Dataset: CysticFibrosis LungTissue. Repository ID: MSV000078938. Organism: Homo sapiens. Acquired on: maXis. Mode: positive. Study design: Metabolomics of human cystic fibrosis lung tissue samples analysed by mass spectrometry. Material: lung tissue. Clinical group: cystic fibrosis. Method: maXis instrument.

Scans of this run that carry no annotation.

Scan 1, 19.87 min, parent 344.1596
**TALL (above 50% of base peak)** 344.1583
**SHORT (below 15%)** 152.0661; 168.0589; 189.0344; 196.0831; 245.8514; 249.0286; 252.8834; 257.1056; 268.8788; 271.1394; 315.8986; 320.6796; 338.7964

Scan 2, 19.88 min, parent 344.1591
**TALL (above 50% of base peak)** 344.1621
**MEDIUM (15-50%)** 159.0460; 168.0610; 181.0672; 247.1252; 253.8711; 254.1404; 278.9037; 279.8907; 294.8971; 307.2282; 319.1688; 321.8523; 330.3859

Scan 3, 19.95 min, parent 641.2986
**TALL (above 50% of base peak)** 641.2969
**MEDIUM (15-50%)** 583.2882
**SHORT (below 15%)** 186.1375; 410.8270; 410.8522; 412.8248; 428.8592; 446.5033; 460.8405; 464.8659; 479.7358; 525.2993; 584.2953; 585.2939

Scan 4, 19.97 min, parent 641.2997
**TALL (above 50% of base peak)** 641.2988
**SHORT (below 15%)** 303.0741; 332.1835; 348.1469; 383.2186; 428.8441; 464.8734; 468.2782; 483.3497; 525.2866; 583.2958; 584.2984; 585.2937; 639.2701

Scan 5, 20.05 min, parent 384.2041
**TALL (above 50% of base peak)** 384.2036
**MEDIUM (15-50%)** 290.8896; 364.8937
**SHORT (below 15%)** 245.8737; 260.9131; 296.8705; 327.8723; 328.8931; 336.8810; 338.8909; 341.8654; 346.8986; 348.1017; 381.1932

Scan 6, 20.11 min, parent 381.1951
**TALL (above 50% of base peak)** 218.1010; 224.8970; 237.9364; 240.1186; 242.0385; 255.8735; 269.9199; 296.8579; 299.3585; 326.8779; 331.9195; 342.3590; 351.3783; 359.8781

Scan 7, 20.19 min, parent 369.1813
**TALL (above 50% of base peak)** 369.1788
**SHORT (below 15%)** 161.0474; 272.8915; 310.8896; 311.0341; 311.8663; 312.8353; 318.8614; 320.8835; 322.4012; 338.8954; 354.8806; 366.1622; 367.6611

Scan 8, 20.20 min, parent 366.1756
**TALL (above 50% of base peak)** 366.1721
**MEDIUM (15-50%)** 152.0661; 231.9089; 249.1132; 264.8905; 295.8874; 315.0545; 317.3913; 320.8736; 322.2085; 324.0990; 328.8822; 336.0719; 341.2156

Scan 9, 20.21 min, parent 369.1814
**TALL (above 50% of base peak)** 369.1818
**SHORT (below 15%)** 137.0288; 139.0527; 180.9448; 203.9690; 234.0000; 275.8541; 299.1831; 318.8735; 329.8776; 348.8688; 354.8791; 354.9652; 367.1786

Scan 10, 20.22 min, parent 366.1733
**TALL (above 50% of base peak)** 146.0453; 300.8662; 366.1707
**MEDIUM (15-50%)** 155.0471; 191.9732; 203.0586; 236.8704; 249.1260; 269.1235; 271.1363; 295.8433; 308.8791; 319.8686; 338.2150

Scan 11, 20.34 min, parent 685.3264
**TALL (above 50% of base peak)** 685.3236
**SHORT (below 15%)** 120.0799; 130.1031; 160.0471; 216.1118; 260.1220; 519.2880; 558.7036; 627.3158

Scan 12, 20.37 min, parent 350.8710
**TALL (above 50% of base peak)** 233.0730; 233.1155; 243.8954; 249.1099; 261.9091; 285.8482; 286.8532; 287.1404; 308.0783; 311.8755; 316.0714; 321.3853; 329.8869; 339.4037
